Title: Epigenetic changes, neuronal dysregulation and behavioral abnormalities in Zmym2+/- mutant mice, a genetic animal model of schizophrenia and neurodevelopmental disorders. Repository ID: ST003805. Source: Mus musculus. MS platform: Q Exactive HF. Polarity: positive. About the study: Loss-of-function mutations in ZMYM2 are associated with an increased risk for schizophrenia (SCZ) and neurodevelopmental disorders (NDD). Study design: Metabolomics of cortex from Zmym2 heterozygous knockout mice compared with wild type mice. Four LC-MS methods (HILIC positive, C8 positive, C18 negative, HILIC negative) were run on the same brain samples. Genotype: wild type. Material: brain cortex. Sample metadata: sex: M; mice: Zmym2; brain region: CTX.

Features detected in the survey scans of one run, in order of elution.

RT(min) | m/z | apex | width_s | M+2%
5.33 | 132.102 | 2.4e5 | 26 | -
5.35 | 148.061 | 5.5e5 | 3 | -
5.35 | 574.162 | 3.0e5 | 3 | -
5.35 | 100.076 | 2.4e6 | 3 | -
5.35 | 147.076 | 3.6e5 | 12 | -
5.35 | 466.535 | 2.8e5 | 3 | -
5.36 | 166.098 | 6.4e5 | 6 | -
5.36 | 272.150 | 6.4e5 | 29 | -
5.36 | 165.114 | 2.8e5 | 17 | -
5.36 | 230.140 | 2.5e5 | 20 | -
5.37 | 118.065 | 3.8e5 | 1 | -
5.37 | 178.090 | 3.5e5 | 3 | -
5.37 | 114.092 | 3.1e5 | 8 | -
5.37 | 198.185 | 1.8e6 | 8 | -
5.37 | 306.081 | 1.6e6 | 5 | -
5.37 | 317.324 | 1.4e6 | 23 | -
5.37 | 330.300 | 9.0e5 | 32 | -
5.37 | 186.222 | 5.0e5 | 26 | -
5.37 | 114.066 | 3.4e5 | 5 | -
5.37 | 552.180 | 3.0e5 | 5 | -
5.37 | 104.071 | 2.9e5 | 6 | -
5.37 | 130.050 | 2.8e5 | 11 | -
5.37 | 86.060 | 2.6e5 | 6 | -
5.38 | 589.173 | 5.5e5 | 4 | -
5.38 | 244.263 | 6.9e5 | 22 | -
5.38 | 286.274 | 3.7e5 | 25 | -
5.38 | 272.295 | 2.7e5 | 23 | -
5.39 | 158.027 | 7.4e5 | 5 | -
5.39 | 384.115 | 6.4e5 | 5 | -
5.39 | 550.629 | 3.5e5 | 3 | 9
5.39 | 104.071 | 2.9e5 | 3 | -
5.39 | 144.982 | 1.4e6 | 4 | -
5.40 | 567.190 | 1.9e6 | 3 | -
5.40 | 146.980 | 6.9e5 | 5 | -
5.40 | 118.065 | 4.1e5 | 2 | -
5.40 | 290.296 | 2.7e5 | 16 | -
5.40 | 153.060 | 1.4e6 | 3 | -
5.40 | 144.982 | 1.3e6 | 1 | -
5.41 | 322.055 | 8.6e5 | 5 | -
5.41 | 135.030 | 2.5e5 | 3 | -
5.41 | 496.509 | 1.5e6 | 3 | 7
5.41 | 285.096 | 8.5e5 | 5 | 7
5.41 | 153.054 | 5.2e5 | 5 | -
5.41 | 71.023 | 4.5e5 | 4 | -
5.41 | 71.024 | 3.7e5 | 4 | -
5.41 | 358.331 | 2.9e5 | 30 | -
5.42 | 231.135 | 4.2e5 | 8 | -
5.43 | 468.478 | 1.1e6 | 2 | 6
5.43 | 125.071 | 1.0e6 | 2 | -
5.43 | 196.170 | 8.8e5 | 1 | -
5.43 | 158.027 | 6.1e5 | 21 | -
5.45 | 86.283 | 7.1e5 | 2 | -
5.45 | 778.565 | 3.2e6 | 3 | -
5.46 | 86.283 | 7.4e5 | 3 | -
5.46 | 86.284 | 4.3e5 | 3 | -
5.46 | 86.394 | 3.7e5 | 3 | -
5.46 | 86.059 | 2.9e5 | 3 | -
5.47 | 772.527 | 4.6e5 | 3 | -
5.47 | 100.076 | 1.3e6 | 4 | -
5.47 | 762.543 | 5.3e5 | 3 | 14
5.48 | 780.590 | 2.3e6 | 3 | 13
5.48 | 779.577 | 8.2e5 | 4 | -
5.48 | 83.169 | 4.7e5 | 3 | -
5.49 | 83.616 | 2.3e5 | 4 | -
5.49 | 83.168 | 5.4e5 | 2 | -
5.49 | 412.415 | 4.2e5 | 3 | -
5.49 | 83.280 | 2.5e5 | 3 | -
5.50 | 144.982 | 6.4e5 | 3 | -
5.51 | 88.060 | 5.8e5 | 4 | -
5.51 | 790.538 | 2.5e6 | 4 | -
5.51 | 85.393 | 5.0e5 | 2 | -
5.51 | 88.061 | 4.6e5 | 2 | -
5.51 | 88.171 | 2.7e5 | 4 | -
5.52 | 100.076 | 1.1e6 | 2 | -
5.52 | 88.061 | 3.1e5 | 2 | -
5.53 | 766.538 | 3.3e6 | 4 | -
5.53 | 778.538 | 3.1e5 | 4 | 17
5.54 | 796.585 | 1.3e6 | 4 | 13
5.54 | 85.393 | 6.1e5 | 3 | -
5.54 | 85.394 | 3.9e5 | 3 | -
5.54 | 85.505 | 2.9e5 | 4 | -
5.54 | 144.982 | 5.5e5 | 1 | -
5.54 | 84.946 | 3.6e5 | 2 | -
5.55 | 728.559 | 1.6e6 | 4 | -
5.55 | 84.946 | 2.6e5 | 2 | -
5.55 | 762.506 | 2.5e5 | 3 | -
5.56 | 152.057 | 7.8e5 | 1 | -
5.56 | 144.982 | 8.5e5 | 1 | -
5.56 | 730.576 | 6.9e5 | 4 | 12
5.56 | 196.170 | 5.5e5 | 2 | -
5.57 | 146.980 | 4.5e5 | 1 | -
5.57 | 84.945 | 4.1e5 | 4 | -
5.57 | 738.507 | 3.2e5 | 3 | -
5.57 | 204.087 | 3.5e5 | 10 | -
5.58 | 100.076 | 1.3e6 | 2 | -
5.58 | 755.578 | 3.4e5 | 4 | -
5.58 | 726.544 | 8.3e5 | 4 | -
5.58 | 124.087 | 7.2e5 | 3 | -
5.59 | 702.543 | 3.2e6 | 3 | 10
5.59 | 204.087 | 4.8e5 | 2 | -
